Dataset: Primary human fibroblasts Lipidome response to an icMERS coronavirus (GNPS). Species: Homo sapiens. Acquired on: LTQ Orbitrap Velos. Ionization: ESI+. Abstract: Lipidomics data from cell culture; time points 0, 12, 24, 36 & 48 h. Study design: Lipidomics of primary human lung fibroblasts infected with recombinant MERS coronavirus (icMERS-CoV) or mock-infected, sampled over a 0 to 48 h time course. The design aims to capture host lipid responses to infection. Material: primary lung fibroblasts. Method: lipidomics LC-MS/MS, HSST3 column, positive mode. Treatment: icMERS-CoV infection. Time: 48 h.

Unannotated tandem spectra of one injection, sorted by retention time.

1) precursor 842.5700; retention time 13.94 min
133.086 100
277.216 41
278.219 39
233.189 35
234.193 28
134.089 24
121.065 20
177.112 19
227.200 16
279.222 15
165.091 15
147.080 13
131.070 12
90.063 11
235.196 9
166.094 8
178.115 7
148.083 7
149.096 6
175.096 6
135.090 6
122.068 6
259.205 5
191.106 4
260.209 4
209.117 4
117.091 4
163.112 3

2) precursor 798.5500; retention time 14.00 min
133.086 100
277.216 43
278.219 41
233.189 37
234.193 26
134.089 24
177.112 20
121.065 19
279.222 18
147.080 15
165.091 15
227.200 14
90.063 11
131.070 11
235.196 8
166.094 8
135.090 7
178.115 7
122.068 7
148.083 6
149.096 6
209.117 5
259.205 5
175.096 4
117.091 4
191.106 4
260.208 4
207.998 3

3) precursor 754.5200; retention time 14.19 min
133.086 100
277.216 45
278.219 44
233.189 33
234.193 28
134.089 27
177.111 21
279.222 20
165.090 17
121.065 17
227.200 16
147.080 14
131.070 10
235.196 9
90.063 9
166.094 9
178.115 8
148.083 6
122.068 6
135.090 6
209.117 6
149.096 5
175.096 5
191.106 5
259.205 4
260.208 4
210.120 3
117.091 3

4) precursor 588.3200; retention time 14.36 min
571.294 100
135.080 52
136.083 30
326.182 21
286.151 19
327.185 16
285.148 14
287.154 12
325.179 10
133.064 8
421.227 6
173.096 5
134.068 4
174.099 4
420.224 4
137.086 4
191.106 2
107.049 2
192.110 2
570.296 1
459.241 1
419.218 1
162.112 1

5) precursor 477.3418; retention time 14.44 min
390.311 100
459.293 48
460.339 20
421.186 13
445.401 9
469.038 7
417.374 7
441.464 5
419.422 5
365.328 4
389.332 4
431.372 4
391.301 3
403.362 2
102.099 2
435.225 2
351.237 2
337.361 2
461.274 2
415.470 1
373.362 1
347.428 1
375.346 1
376.413 1
333.340 1
392.396 1
422.257 1
287.320 1

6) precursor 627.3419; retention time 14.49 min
609.542 100
489.460 71
610.520 41
618.768 38
569.490 37
515.609 22
595.476 17
567.475 17
591.892 15
441.706 15
497.535 15
427.453 15
495.403 14
570.561 14
564.504 14
551.594 13
539.610 12
527.519 11
482.771 11
543.738 10
574.373 9
568.771 9
625.216 9
478.243 8
488.490 8
467.526 8
397.360 8
319.242 8

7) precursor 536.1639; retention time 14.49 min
299.061 100
281.050 59
149.044 52
415.035 44
344.975 20
359.027 17
167.055 14
221.083 11
223.063 10
341.017 8
227.200 7
239.094 6
326.964 5
225.042 3
147.065 3
355.068 3
503.105 3
133.086 2
228.203 2
283.029 1
297.082 1

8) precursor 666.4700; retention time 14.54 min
133.086 100
278.219 46
564.372 44
582.382 43
277.215 41
134.089 36
233.189 28
165.090 27
279.222 24
177.111 23
234.192 21
121.064 17
480.316 16
90.063 16
498.325 13
166.093 13
235.196 12
147.080 12
122.068 11
135.090 9
178.115 8
131.070 8
648.426 8
209.116 7
148.084 6
479.308 6
563.371 6
175.096 5

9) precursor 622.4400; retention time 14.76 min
133.086 100
278.219 46
277.216 40
279.222 32
134.089 31
234.193 25
233.189 24
165.091 23
177.112 23
121.065 19
166.094 15
235.196 13
90.063 12
178.115 11
147.080 10
135.090 10
209.117 8
122.068 8
210.120 6
131.070 6
605.414 6
148.083 6
322.245 5
493.289 5
191.106 5
179.116 4
259.205 4
323.248 4

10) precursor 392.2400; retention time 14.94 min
308.186 100
307.184 70
392.244 34
306.180 24
223.126 3
222.123 3
224.115 2
224.125 2
374.243 2
309.174 1
289.175 1
373.233 1
364.248 1

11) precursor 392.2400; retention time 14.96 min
307.239 100
308.224 70
306.263 27
374.385 22
309.188 11
363.413 5
289.230 4
290.296 4
364.358 3
224.116 3
223.115 3
373.373 2

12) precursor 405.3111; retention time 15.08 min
170.119 100
169.133 24
405.307 21
387.320 19
155.053 4
388.261 3
348.305 3
170.917 3
279.218 3
347.327 3
330.380 3
369.276 2
345.141 2
349.249 2
306.234 2
151.140 1
331.292 1
386.471 1
373.340 1
153.078 1
303.276 1
363.329 1
247.265 1
292.288 1
137.100 1
372.239 1
361.293 1

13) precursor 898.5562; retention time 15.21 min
103.039 100
133.086 26
277.215 24
233.189 23
247.205 14
291.231 14
121.064 11
147.080 10
165.090 9
147.065 9
177.112 5
149.096 5
131.070 4
191.105 3
117.091 3
235.117 3
163.111 3
209.116 3
193.121 2
259.205 2
175.096 2
273.221 2
135.080 2
177.125 2
275.236 1
211.132 1
167.106 1

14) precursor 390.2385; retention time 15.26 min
306.202 100
307.137 19
362.253 5
223.076 4
372.242 2

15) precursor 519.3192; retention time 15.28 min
519.318 100
419.230 33
136.052 15
483.342 13
456.318 7
383.253 6
379.199 5
184.169 4
100.076 3
218.130 3
302.196 3
453.331 2
202.107 2
170.153 2
124.112 1
182.154 1
425.300 1
123.117 1
102.091 1
162.076 1
356.230 1
463.256 1
353.243 1

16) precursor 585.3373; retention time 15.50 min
216.122 100
371.217 78
585.337 39
123.117 36
202.107 13
324.216 13
331.186 6
176.091 5
242.138 5
159.065 5
397.233 4
227.200 4
115.039 4
298.201 4
538.336 4
416.227 3
103.039 2
255.159 1
453.294 1
162.076 1
125.096 1
284.185 1
102.091 1

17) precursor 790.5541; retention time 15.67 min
227.200 100
133.086 13
605.548 4
177.112 3
271.226 1

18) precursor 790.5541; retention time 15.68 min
773.646 100
605.657 46
227.189 25
774.379 4
359.290 3
606.422 2
547.424 2
685.597 2
271.322 2
729.606 1
403.399 1
772.141 1

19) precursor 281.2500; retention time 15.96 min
263.235 100
245.210 23
223.208 12
207.129 11
235.270 9
225.256 6
221.236 5
253.222 5
179.137 4
151.115 4
264.238 4
205.183 4
123.059 4
193.231 3
197.129 3
206.078 3
181.225 3
109.109 3
149.080 3
137.159 3
155.166 3
165.122 3
239.222 3
145.149 3
163.108 3
185.199 2
183.185 2
249.189 2

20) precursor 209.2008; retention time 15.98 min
191.157 100
149.056 22
121.134 17
166.995 13
135.146 9
151.121 6
139.168 5
191.916 4
111.151 4
95.132 3
125.134 2
177.202 2
137.181 2
181.219 2
147.130 2
71.045 1

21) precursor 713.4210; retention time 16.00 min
216.122 100
713.421 31
298.201 20
499.300 17
123.117 13
242.138 6
159.065 5
166.159 3
202.107 2
176.091 2
581.379 2
115.039 2
538.336 1
324.216 1
416.227 1
459.270 1
102.091 1
367.259 1

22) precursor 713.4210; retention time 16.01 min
499.388 100
216.095 83
581.469 53
298.212 53
416.262 15
538.450 7
216.752 5
159.073 4
242.096 4
459.358 3
695.634 3
525.406 3
678.583 2
406.408 2
367.378 2
500.432 2
202.087 1
677.526 1
705.126 1
166.147 1

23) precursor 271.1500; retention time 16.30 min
121.065 100
165.091 46
133.086 22
271.151 9
147.080 7
209.117 7
93.070 6
183.101 2
177.112 2
227.127 2
119.049 2
149.096 1
95.049 1
91.054 1

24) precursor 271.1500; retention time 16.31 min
165.058 100
209.099 54
177.073 38
133.041 24
89.057 19
183.073 14
227.175 10
253.168 9
121.055 8
239.238 4
163.146 2
167.125 2
147.138 2
235.203 1
225.161 1
229.254 1
211.199 1
215.166 1

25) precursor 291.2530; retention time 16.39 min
151.122 100
273.231 79
229.251 20
133.108 19
89.097 11
245.221 7
273.886 5
179.117 3
149.111 3
247.182 3
207.171 3
203.103 2
235.194 2
193.158 2
217.208 2
167.097 2
185.234 2
135.142 2
213.203 2
255.320 1
221.172 1
189.127 1
107.101 1
229.873 1
141.182 1
205.216 1

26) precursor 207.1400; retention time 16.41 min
189.184 100
151.144 56
163.137 56
149.180 46
165.133 37
179.167 22
135.070 19
161.178 17
133.058 12
109.111 8
131.080 8
129.063 8
119.151 7
147.127 6
193.033 4
171.043 3
135.914 2
148.183 2
166.184 2
143.144 1

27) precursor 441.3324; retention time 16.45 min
315.165 100
423.331 43
348.705 26
424.345 24
381.354 12
432.808 10
405.396 6
395.362 5
409.327 5
291.179 5
397.393 4
383.245 4
283.248 4
309.318 4
353.301 4
400.280 4
335.384 4
269.192 4
349.654 4
396.325 3
325.191 3
287.220 2
385.243 2
227.125 2
165.127 2
133.127 2
339.344 2
149.147 2

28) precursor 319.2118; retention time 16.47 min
263.151 100
301.281 85
197.187 77
207.131 20
149.184 12
179.168 10
273.312 9
219.187 8
137.151 8
261.274 7
135.144 5
235.238 4
302.366 4
284.327 4
287.319 3
245.195 3
259.243 3
243.294 3
221.216 3
163.129 3
193.243 3
277.305 3
291.306 3
263.842 3
203.243 3
209.256 3
139.176 2
217.238 2

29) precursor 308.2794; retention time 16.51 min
291.315 100
290.192 82
272.055 17
252.223 14
207.189 13
208.212 11
123.096 10
168.187 10
209.255 9
154.185 9
224.239 9
194.230 8
251.254 8
136.988 6
140.149 5
272.952 5
220.177 5
170.148 4
249.281 4
110.037 4
137.986 4
265.205 4
250.209 4
152.129 4
268.139 3
182.130 3
176.139 3
222.162 3

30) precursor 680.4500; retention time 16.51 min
103.039 100
104.042 18
278.218 13
277.215 11
578.349 9
233.189 9
147.064 9
279.222 9
234.192 8
165.090 7
121.064 7
105.043 6
495.278 5
133.086 5
235.196 4
147.080 3
166.093 3
236.121 2
596.364 2
122.068 2
595.357 2
494.287 2
235.116 2
148.068 2
148.083 2
210.118 2
191.090 2
209.116 2

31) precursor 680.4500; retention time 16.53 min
663.542 100
662.559 58
278.188 14
277.218 14
235.096 13
550.377 13
322.233 9
279.163 8
551.374 8
321.219 7
236.070 7
323.202 6
280.113 5
549.401 5
661.622 4
191.084 3
233.196 3
234.209 3
577.541 3
578.556 3
324.182 3
237.080 2
367.252 2
368.205 2
281.193 2
192.017 2
664.439 2
209.163 2

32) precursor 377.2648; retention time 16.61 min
345.285 100
359.334 17
193.113 3
346.139 2
317.148 2
341.342 2
293.317 2
234.247 2
354.299 1
321.257 1
303.311 1
347.333 1
331.349 1
358.343 1
319.393 1
335.368 1
302.227 1
295.238 1

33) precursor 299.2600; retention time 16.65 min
282.268 100
281.232 90
199.090 22
264.205 20
243.237 14
267.246 14
241.248 10
257.238 10
263.312 10
225.107 9
177.125 9
229.267 9
239.155 8
183.053 8
155.180 6
203.215 6
149.152 6
217.246 5
246.272 5
215.260 5
193.180 5
220.170 4
196.985 4
211.174 4
268.231 4
265.236 4
223.240 4
127.077 4

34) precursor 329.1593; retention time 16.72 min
311.265 100
273.058 96
269.154 49
268.275 36
252.930 34
245.126 25
187.121 24
251.093 24
216.978 17
213.101 16
301.235 16
255.143 13
259.209 12
287.204 10
271.245 10
189.181 9
197.080 9
312.282 9
283.211 9
175.023 8
293.238 7
163.170 6
203.200 6
285.229 5
227.177 5
183.095 5
297.214 5
228.206 4

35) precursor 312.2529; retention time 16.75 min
183.056 100
294.341 19
281.233 11
295.319 6
270.268 3
263.286 3
284.284 3
256.227 2
280.337 2
252.302 2
183.866 2
299.357 1

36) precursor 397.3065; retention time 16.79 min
379.370 100
271.179 77
361.314 16
337.295 15
380.322 14
365.258 10
378.432 9
304.704 9
351.364 8
275.168 8
339.255 7
341.312 6
323.370 5
253.274 5
309.256 5
267.288 5
135.122 4
149.141 4
369.369 3
269.229 3
352.354 3
225.277 3
163.199 3
355.398 2
308.371 2
291.306 2
295.287 2
353.404 2

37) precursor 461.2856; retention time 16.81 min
348.329 100
443.384 71
227.187 36
321.384 36
349.306 28
444.350 20
401.319 12
425.349 10
322.358 10
140.118 8
405.330 8
403.348 8
442.404 6
339.192 6
429.329 5
417.466 4
359.245 4
209.148 4
419.455 3
387.324 3
452.694 3
234.803 3
433.426 3
389.418 3
420.247 3
291.281 3
311.239 2
283.205 2

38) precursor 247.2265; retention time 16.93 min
107.046 100
229.163 38
191.175 21
89.079 18
149.116 13
177.185 11
163.164 9
205.184 7
135.105 5
219.204 4
189.244 3
201.185 3
185.238 3
187.103 3
123.119 3
230.095 3
175.210 3
159.197 2
137.150 2
215.217 2
173.140 1
203.249 1
119.122 1

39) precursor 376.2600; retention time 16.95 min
358.259 100
359.331 43
293.206 32
292.252 21
302.217 20
275.210 15
318.319 14
357.437 11
259.174 10
291.206 9
260.223 9
341.308 8
256.258 8
319.237 8
340.347 8
320.238 7
316.291 7
252.058 7
274.234 6
331.215 6
234.246 6
222.241 5
313.283 5
209.170 5
344.244 5

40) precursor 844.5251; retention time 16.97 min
227.197 100
827.661 55
826.610 13
659.744 10
487.440 7
531.507 6
227.944 5
359.398 3
235.204 3
513.487 2
809.714 2
601.463 2
707.698 2
768.432 2
757.661 2
786.638 2
407.258 2
539.471 2
835.844 2
495.391 2
800.373 1
191.203 1
532.812 1
403.364 1
745.150 1
808.677 1
469.236 1
812.643 1

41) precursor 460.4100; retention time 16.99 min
348.307 100
443.358 74
321.373 34
442.366 29
404.330 15
425.176 9
140.153 8
347.319 8
349.327 6
445.330 5
402.467 5
415.376 4
403.333 4
428.274 3
322.342 3
269.216 3
400.243 3
383.383 3
339.323 3
414.161 2
397.337 2
271.126 2
300.996 2
376.387 2
286.252 2
387.382 2
416.437 2
419.384 2

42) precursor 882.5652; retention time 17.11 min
581.455 100
750.616 84
467.406 62
668.518 62
699.479 45
385.264 43
298.164 35
499.362 34
865.733 19
585.457 15
864.598 11
731.630 11
216.154 7
202.104 4
416.301 4
847.705 4
485.347 4
411.469 3
363.277 3
846.615 3
302.279 3
309.179 2
628.504 2
298.771 2
821.569 2
582.283 2
669.315 2
367.312 2

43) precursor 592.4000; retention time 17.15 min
575.470 100
463.287 27
462.311 21
574.506 19
279.176 9
235.124 8
278.198 8
277.194 7
461.249 6
323.308 6
236.073 5
322.224 5
321.227 5
280.170 4
209.045 4
237.083 3
165.048 3
191.018 3
210.127 2
573.550 2
281.144 2
211.147 2
147.070 2
576.355 2
255.186 1
298.099 1
234.166 1
253.106 1

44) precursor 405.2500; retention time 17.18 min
303.181 100
375.251 60
291.194 20
321.191 10
219.123 3
405.250 3
135.066 3
220.107 2
274.167 1
247.118 1
318.181 1

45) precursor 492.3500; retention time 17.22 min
405.341 100
483.915 17
474.424 17
475.462 7
363.417 5
404.701 4
473.570 4
364.396 3
379.420 3
457.434 2
456.403 2
434.465 2
433.496 2
432.297 2
460.494 1
380.397 1
447.505 1
446.511 1
406.696 1

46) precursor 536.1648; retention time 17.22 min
299.061 100
149.045 63
281.051 61
344.975 33
167.055 20
415.036 16
359.028 14
221.084 12
225.042 8
223.063 8
326.965 7
341.017 7
239.094 7
147.065 3
355.069 3
283.030 2
285.008 1
324.985 1
399.004 1
133.086 1

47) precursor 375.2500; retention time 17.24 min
291.193 100
375.251 100
274.167 10
318.181 8
259.144 5
332.233 3
207.136 3
317.172 2
292.177 2
317.222 2
190.110 1
232.120 1
234.123 1
331.238 1
208.120 1

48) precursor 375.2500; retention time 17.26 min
291.268 100
274.231 70
259.193 30
318.266 19
317.271 19
357.357 13
292.312 8
331.302 7
290.298 5
255.278 4
301.210 4
232.194 3
217.170 3
332.321 3
358.298 3
275.253 3
330.297 2
333.251 2
208.251 2
319.349 2
343.312 1
347.292 1
329.316 1
315.305 1

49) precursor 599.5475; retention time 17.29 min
487.458 100
460.467 56
486.526 11
543.249 6
348.311 6
488.162 4
140.092 3
581.405 2
461.067 2
374.317 2
582.557 1

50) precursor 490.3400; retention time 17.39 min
472.371 100
473.388 91
136.013 22
455.449 16
403.301 10
218.156 9
411.405 8
416.349 7
430.361 6
434.350 5
481.346 5
402.229 5
405.410 4
427.389 4
445.507 4
431.433 4
417.401 4
377.371 4
418.402 3
481.991 3
312.300 3
300.933 3
279.308 3
385.350 3
165.159 3
123.074 3
258.254 3
366.333 3

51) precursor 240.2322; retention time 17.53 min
181.214 100
222.191 98
100.102 75
223.239 28
141.121 24
205.219 14
194.225 10
180.130 9
138.154 8
166.159 7
152.193 7
137.120 6
156.141 5
184.115 5
114.150 5
127.125 5
110.084 4
132.989 4
183.197 4
165.086 3
198.234 3
148.187 3
136.128 3
98.116 3
155.141 3
211.167 2
170.190 2
81.106 2
